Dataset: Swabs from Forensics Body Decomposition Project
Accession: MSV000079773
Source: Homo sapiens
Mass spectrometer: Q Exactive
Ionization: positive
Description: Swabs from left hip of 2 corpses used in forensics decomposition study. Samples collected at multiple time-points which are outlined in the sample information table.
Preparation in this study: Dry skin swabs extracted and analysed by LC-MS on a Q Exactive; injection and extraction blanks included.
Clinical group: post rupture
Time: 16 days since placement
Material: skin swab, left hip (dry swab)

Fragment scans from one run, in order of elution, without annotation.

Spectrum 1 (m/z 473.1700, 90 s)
[393.2089, 100]
[473.1754, 92]
[86.0969, 25]
[455.1655, 23]
[394.2136, 21]
[375.2004, 10]
[140.0700, 6]
[144.0824, 6]
[229.1219, 6]
[456.1764, 6]
[393.1615, 5]
[215.1411, 3]

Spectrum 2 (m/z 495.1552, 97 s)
[495.1555, 100]
[393.2090, 66]
[124.9999, 29]
[89.0591, 25]
[133.0860, 14]
[394.2128, 14]
[169.0259, 10]
[375.1975, 5]
[177.1124, 4]
[257.0786, 3]
[213.0507, 2]
[87.0435, 2]

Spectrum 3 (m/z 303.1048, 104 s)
[303.1051, 100]
[231.0836, 96]
[86.0969, 12]
[232.0869, 12]
[245.0448, 5]
[84.0812, 4]

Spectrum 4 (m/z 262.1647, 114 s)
[116.0708, 100]
[120.0809, 86]
[184.1331, 12]
[262.1643, 7]
[86.0969, 6]
[121.0843, 4]
[117.0742, 3]

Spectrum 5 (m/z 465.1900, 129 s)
[465.1925, 100]
[407.1885, 24]
[435.2198, 9]
[86.0970, 6]
[408.1927, 5]
[349.1833, 3]
[120.0823, 3]
[363.1624, 3]
[275.1097, 3]
[84.0822, 2]
[161.1346, 2]
[301.0830, 1]
[84.0457, 1]
[129.1038, 1]
[116.0724, 1]
[87.0454, 1]
[137.0474, 1]
[136.0774, 1]
[347.0639, 1]
[407.0839, 1]
[130.0513, 1]
[231.0880, 1]
[163.1500, 1]
[147.0784, 1]
[350.1904, 1]
[421.1773, 1]
[245.1233, 1]
[196.0965, 1]

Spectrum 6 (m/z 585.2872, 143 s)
[585.2883, 100]
[86.0969, 2]
[526.2921, 1]
[79.0548, 1]
[81.0341, 1]
[527.2931, 1]
[83.0505, 1]

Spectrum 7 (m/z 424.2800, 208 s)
[114.0664, 100]
[424.2780, 86]
[293.2106, 24]
[157.0607, 22]
[111.0806, 16]
[84.0813, 15]
[406.2677, 13]
[111.0555, 12]
[86.0969, 11]
[311.2207, 9]
[407.2937, 9]
[95.0859, 8]
[81.0704, 7]
[109.1015, 7]
[137.0959, 6]
[151.1116, 5]
[93.0703, 5]
[294.2138, 5]
[89.0602, 5]
[125.0961, 5]
[107.0858, 5]
[79.0547, 5]
[161.1322, 4]
[119.0855, 4]
[110.0715, 4]
[116.0707, 4]
[97.1015, 4]
[275.2002, 4]

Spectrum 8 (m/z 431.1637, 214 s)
[178.0319, 100]
[118.0864, 17]
[179.0352, 11]
[150.0371, 7]
[370.1101, 6]
[310.0891, 5]
[100.0760, 5]
[137.0596, 4]

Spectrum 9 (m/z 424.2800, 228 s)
[114.0663, 100]
[424.2779, 54]
[86.0968, 14]
[293.2104, 10]
[406.2679, 8]
[158.1173, 7]
[381.3107, 6]
[132.0766, 6]
[84.0812, 5]
[139.1116, 5]
[151.1115, 5]
[115.0697, 4]
[95.0858, 4]
[109.1013, 3]
[81.0704, 3]
[140.1064, 3]
[99.0919, 3]
[407.2809, 3]
[298.2007, 3]

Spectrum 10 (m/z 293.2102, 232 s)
[293.2090, 100]
[235.1324, 80]
[151.1116, 79]
[95.0859, 77]
[275.1999, 77]
[277.2157, 66]
[81.0704, 63]
[175.1115, 63]
[133.1011, 59]
[93.0703, 55]
[105.0701, 53]
[95.0495, 49]
[107.0858, 47]
[119.0856, 42]
[109.1014, 42]
[137.0960, 40]
[91.0546, 37]
[121.1012, 37]
[131.0854, 37]
[163.1115, 35]
[79.0547, 34]
[83.0860, 32]
[135.1167, 31]
[147.1167, 30]
[123.0805, 27]
[99.0808, 27]
[97.1015, 26]
[125.0961, 26]

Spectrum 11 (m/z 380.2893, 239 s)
[380.2884, 100]
[112.0871, 46]
[114.0663, 44]
[95.0607, 34]
[363.2638, 12]
[84.0813, 8]
[85.1016, 5]
[113.0964, 4]
[268.2265, 4]
[364.2663, 4]
[83.0609, 4]
[351.2636, 3]
[113.0711, 2]
[121.1012, 2]
[96.0639, 2]
[86.0969, 2]
[81.0704, 2]
[224.1640, 2]
[113.0901, 2]
[252.1703, 2]
[93.0703, 2]

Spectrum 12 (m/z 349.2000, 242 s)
[349.1982, 100]
[332.2580, 50]
[151.1116, 18]
[211.1325, 14]
[314.2472, 9]
[81.0687, 7]
[212.1361, 7]
[333.2603, 7]
[152.1150, 7]
[83.0478, 6]
[109.0995, 6]
[107.0838, 5]
[93.0684, 5]
[95.0840, 5]
[86.0951, 5]
[105.0682, 4]
[221.1145, 4]
[121.0628, 4]
[333.2075, 4]
[251.1253, 4]
[133.0991, 3]
[119.0836, 3]
[259.2059, 3]
[135.1148, 3]
[79.0530, 3]
[121.0993, 3]
[331.1869, 3]
[163.1113, 3]

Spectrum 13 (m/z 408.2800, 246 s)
[114.0663, 100]
[408.2848, 25]
[390.2746, 11]
[295.2261, 10]
[115.0697, 5]
[137.0456, 4]
[277.2157, 4]
[362.2790, 4]
[99.0920, 3]

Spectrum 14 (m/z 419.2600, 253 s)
[137.0456, 100]
[419.2616, 10]
[136.0616, 6]
[138.0497, 6]
[391.2948, 6]
[151.0613, 5]
[401.2534, 5]
[124.0869, 5]
[81.0704, 4]
[95.0859, 4]
[163.1114, 4]
[93.0703, 4]
[109.1014, 3]
[135.1168, 3]
[107.0857, 3]
[121.1012, 3]
[125.0961, 3]
[95.0607, 3]
[97.1015, 3]

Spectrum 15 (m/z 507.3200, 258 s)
[137.0457, 100]
[489.3057, 18]
[415.2697, 14]
[462.2952, 7]
[490.3063, 6]
[138.0499, 6]
[416.2730, 5]
[507.3231, 4]
[81.0704, 4]
[95.0859, 3]
[89.0602, 3]

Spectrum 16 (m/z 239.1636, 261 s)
[93.0703, 100]
[221.1533, 98]
[81.0704, 69]
[105.0702, 69]
[95.0859, 68]
[121.1013, 63]
[107.0858, 60]
[179.1428, 60]
[119.0856, 57]
[123.0805, 57]
[85.0653, 54]
[95.0496, 53]
[137.0960, 52]
[239.1675, 51]
[161.1323, 50]
[79.0548, 44]
[97.0651, 38]
[91.0546, 33]
[185.1322, 32]
[133.1012, 32]
[109.1014, 32]
[83.0496, 26]
[83.0861, 24]
[203.1428, 23]
[135.1168, 22]
[175.1505, 22]
[81.0340, 21]
[141.0909, 21]

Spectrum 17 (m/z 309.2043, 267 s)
[291.1947, 100]
[273.1843, 94]
[309.2035, 65]
[121.1012, 64]
[81.0704, 62]
[93.0702, 53]
[95.0858, 52]
[135.1167, 44]
[107.0857, 43]
[133.1010, 34]
[175.1114, 33]
[147.1165, 33]
[255.1738, 32]
[79.0547, 31]
[105.0701, 30]
[263.1999, 30]
[145.1010, 29]
[193.1220, 27]
[131.0854, 27]
[119.0856, 27]
[163.1114, 26]
[274.1876, 26]
[109.1013, 25]
[292.1981, 25]
[161.0958, 23]
[91.0546, 23]
[207.1375, 22]
[167.1428, 21]

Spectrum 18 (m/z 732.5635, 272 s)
[137.0457, 100]
[433.2803, 46]
[300.2892, 43]
[415.2698, 38]
[434.2834, 14]
[416.2729, 11]
[301.2926, 9]
[81.0340, 6]
[138.0498, 5]
[79.0547, 5]
[81.0704, 4]
[95.0859, 3]
[279.2314, 3]
[91.0546, 3]
[83.0497, 3]
[93.0703, 3]
[131.0855, 3]

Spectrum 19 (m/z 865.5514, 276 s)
[137.0456, 100]
[433.2802, 53]
[415.2697, 50]
[434.2828, 16]
[416.2726, 15]
[138.0497, 5]

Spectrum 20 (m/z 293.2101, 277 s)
[275.2000, 100]
[163.1115, 99]
[151.1116, 82]
[277.2157, 78]
[177.1271, 75]
[93.0703, 75]
[95.0859, 72]
[81.0704, 71]
[293.2093, 64]
[107.0493, 64]
[99.0807, 63]
[121.1012, 56]
[107.0857, 54]
[133.1011, 51]
[161.0959, 51]
[83.0860, 45]
[79.0547, 44]
[109.1014, 44]
[159.1166, 42]
[95.0495, 42]
[119.0856, 41]
[105.0701, 41]
[135.1167, 40]
[91.0546, 39]
[147.1166, 37]
[229.1947, 33]
[111.0806, 33]
[137.0959, 32]

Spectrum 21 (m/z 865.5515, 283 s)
[137.0457, 100]
[433.2804, 61]
[434.2833, 17]
[415.2698, 6]
[141.1272, 5]
[81.0340, 5]
[138.0498, 5]
[81.0704, 4]
[79.0547, 4]
[121.1013, 3]

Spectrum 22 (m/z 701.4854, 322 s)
[137.0457, 100]
[701.4841, 18]
[387.2384, 7]
[415.2698, 6]
[683.4732, 6]
[405.2491, 5]
[138.0498, 5]
[433.2803, 4]

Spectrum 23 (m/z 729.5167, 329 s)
[137.0456, 100]
[729.5149, 25]
[415.2696, 20]
[433.2802, 14]
[711.5044, 9]
[416.2727, 6]
[712.5079, 5]
[138.0498, 5]
[279.2313, 4]
[434.2833, 4]

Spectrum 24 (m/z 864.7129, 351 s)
[283.2626, 100]
[284.2659, 19]
[311.2937, 13]
[255.2313, 12]

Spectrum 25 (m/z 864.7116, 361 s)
[283.2625, 100]
[255.2313, 24]
[311.2936, 22]
[284.2658, 20]
[312.2969, 5]
[256.2348, 4]

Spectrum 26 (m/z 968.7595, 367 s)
[255.2313, 100]
[283.2625, 96]
[227.2001, 26]
[311.2936, 26]
[284.2658, 18]
[256.2346, 18]
[312.2970, 9]
[968.7587, 4]
[228.2036, 4]

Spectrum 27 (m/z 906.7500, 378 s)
[311.2939, 100]
[297.2784, 90]
[309.2784, 27]
[283.2628, 23]
[312.2972, 21]
[298.2816, 19]
[255.2315, 16]
[281.2470, 9]
[89.0602, 8]
[325.3094, 7]
[95.0860, 4]
[284.2659, 4]
[906.7594, 4]
[85.1017, 4]
[133.0858, 3]
[81.0704, 3]
[97.1015, 3]

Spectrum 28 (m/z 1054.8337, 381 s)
[283.2626, 100]
[297.2783, 92]
[311.2938, 61]
[269.2470, 59]
[98.9845, 43]
[284.2661, 19]
[298.2817, 18]
[312.2971, 13]
[270.2506, 9]
[89.0602, 7]
[1054.8304, 5]
[95.0858, 5]
[133.0858, 4]
[83.0861, 3]
[81.0705, 3]
[85.1017, 3]

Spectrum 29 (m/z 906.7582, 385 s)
[311.2938, 100]
[297.2782, 100]
[312.2971, 22]
[298.2816, 20]
[283.2625, 15]
[325.3094, 9]
[309.2782, 5]
[906.7589, 4]
[255.2314, 4]
[95.0859, 3]
[281.2474, 3]

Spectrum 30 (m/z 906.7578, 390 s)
[311.2939, 100]
[297.2783, 93]
[283.2626, 24]
[312.2973, 22]
[298.2815, 19]
[325.3097, 9]
[906.7587, 6]
[284.2661, 4]
[325.2728, 4]
[95.0859, 3]
[89.0601, 3]

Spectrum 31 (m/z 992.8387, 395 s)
[311.2939, 100]
[339.3253, 84]
[340.3286, 20]
[312.2972, 19]
[283.2628, 18]
[992.8354, 4]
[367.3567, 4]
[95.0859, 3]

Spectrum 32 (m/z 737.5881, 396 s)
[737.5892, 100]
[117.0928, 2]
[209.0480, 2]
[87.0455, 1]
[311.2998, 1]
[115.0771, 1]
[89.0612, 1]
[283.2685, 1]
[284.2720, 1]
[312.2987, 1]
[175.1353, 1]
[367.3635, 1]
[233.1787, 1]
[173.1562, 1]
[481.3582, 1]
[461.3398, 1]
[115.1134, 1]
[133.0871, 1]

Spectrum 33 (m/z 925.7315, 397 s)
[925.7300, 100]
[311.2939, 7]
[312.2971, 6]
[313.3002, 3]
[283.2628, 3]
[641.4586, 3]
[314.3032, 2]
[284.2661, 1]
[89.0611, 1]
[269.2476, 1]
[642.4623, 1]
[117.0912, 1]
[255.2358, 1]
[270.2506, 1]
[87.0453, 1]
[297.2834, 1]
[81.0712, 1]
[133.0874, 1]
[95.0868, 1]
[298.2873, 1]
[85.1025, 1]

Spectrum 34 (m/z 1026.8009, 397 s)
[283.2627, 100]
[269.2471, 90]
[255.2314, 28]
[297.2783, 22]
[284.2661, 16]
[270.2506, 16]
[98.9845, 15]
[311.2936, 10]
[241.2158, 8]
[89.0601, 6]
[298.2816, 5]
[256.2358, 5]
[95.0860, 5]
[1026.8000, 4]
[312.2974, 3]

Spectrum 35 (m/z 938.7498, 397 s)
[283.2627, 100]
[269.2471, 97]
[284.2660, 21]
[255.2314, 20]
[270.2503, 19]
[297.2782, 19]
[311.2941, 9]
[938.7501, 6]
[312.2972, 5]
[95.0859, 4]
[89.0602, 4]
[256.2364, 4]
[241.2161, 3]
[298.2816, 3]

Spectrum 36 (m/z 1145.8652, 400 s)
[1145.8611, 100]
[312.2976, 15]
[311.2939, 13]
[313.3004, 10]
[87.0445, 5]
[861.5870, 4]
[314.3035, 4]
[862.5898, 2]
[89.0611, 2]
[95.0869, 1]
[98.9852, 1]
[93.0711, 1]
[133.0868, 1]

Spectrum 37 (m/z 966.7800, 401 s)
[283.2627, 100]
[297.2782, 92]
[311.2938, 65]
[269.2470, 53]
[298.2815, 19]
[284.2660, 18]
[312.2972, 14]
[270.2504, 9]
[966.7812, 6]
[89.0601, 4]
[95.0858, 4]

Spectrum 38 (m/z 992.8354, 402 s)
[311.2939, 100]
[339.3253, 80]
[283.2628, 25]
[312.2972, 19]
[340.3286, 17]
[309.2782, 9]
[367.3566, 6]
[89.0601, 4]
[992.8323, 3]

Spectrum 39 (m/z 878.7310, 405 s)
[283.2627, 100]
[297.2782, 92]
[311.2939, 89]
[269.2471, 76]
[312.2972, 25]
[284.2661, 20]
[298.2817, 17]
[270.2506, 15]
[878.7285, 9]
[95.0860, 5]
[89.0600, 4]

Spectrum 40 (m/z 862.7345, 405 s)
[311.2939, 100]
[297.2783, 94]
[312.2973, 21]
[298.2817, 19]
[283.2627, 13]
[200.2371, 9]
[325.3095, 8]
[862.7349, 3]

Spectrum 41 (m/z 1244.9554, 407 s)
[283.2627, 100]
[311.2939, 97]
[312.2971, 18]
[284.2661, 17]
[89.0601, 5]

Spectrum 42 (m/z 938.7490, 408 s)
[283.2626, 100]
[269.2470, 82]
[255.2314, 24]
[297.2782, 21]
[270.2504, 16]
[284.2660, 15]
[311.2935, 7]
[241.2159, 5]
[89.0601, 5]
[298.2816, 5]
[938.7482, 4]
[256.2343, 4]
[95.0859, 3]

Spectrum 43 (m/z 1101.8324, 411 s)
[1101.8348, 100]
[312.2975, 6]
[311.2938, 6]
[313.3006, 5]
[200.2401, 4]
[817.5634, 3]
[117.0925, 2]
[89.0612, 2]
[314.3091, 1]
[818.5835, 1]
[98.9858, 1]
[81.0711, 1]
[95.0865, 1]
[87.0452, 1]

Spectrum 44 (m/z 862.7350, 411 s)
[311.2939, 100]
[297.2783, 95]
[298.2817, 22]
[312.2973, 21]
[283.2626, 14]
[200.2370, 13]
[325.3095, 9]
[862.7394, 3]

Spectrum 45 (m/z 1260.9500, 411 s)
[283.2627, 100]
[284.2661, 17]
[311.2939, 17]
[255.2314, 17]
[89.0602, 3]

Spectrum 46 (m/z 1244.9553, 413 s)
[283.2627, 100]
[311.2939, 96]
[312.2972, 17]
[284.2660, 17]
[89.0602, 5]

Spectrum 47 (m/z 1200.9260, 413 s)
[283.2627, 100]
[311.2939, 95]
[312.2972, 19]
[284.2661, 17]
[89.0601, 4]

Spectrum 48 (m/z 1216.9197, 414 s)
[283.2627, 100]
[284.2660, 17]
[311.2938, 13]
[255.2314, 11]

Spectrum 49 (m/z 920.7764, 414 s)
[311.2938, 100]
[312.2971, 21]
[283.2626, 10]
[297.2783, 7]
[269.2469, 4]

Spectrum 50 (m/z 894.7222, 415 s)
[283.2626, 100]
[269.2470, 76]
[255.2314, 21]
[297.2782, 20]
[284.2660, 16]
[270.2504, 14]
[311.2937, 7]
[241.2156, 5]
[89.0601, 4]
[298.2816, 4]
[894.7233, 4]
[256.2344, 3]

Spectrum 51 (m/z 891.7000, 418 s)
[457.3411, 100]
[311.2940, 37]
[458.3444, 26]
[309.2783, 20]
[283.2626, 19]
[312.2974, 7]
[325.2735, 6]
[289.1586, 3]
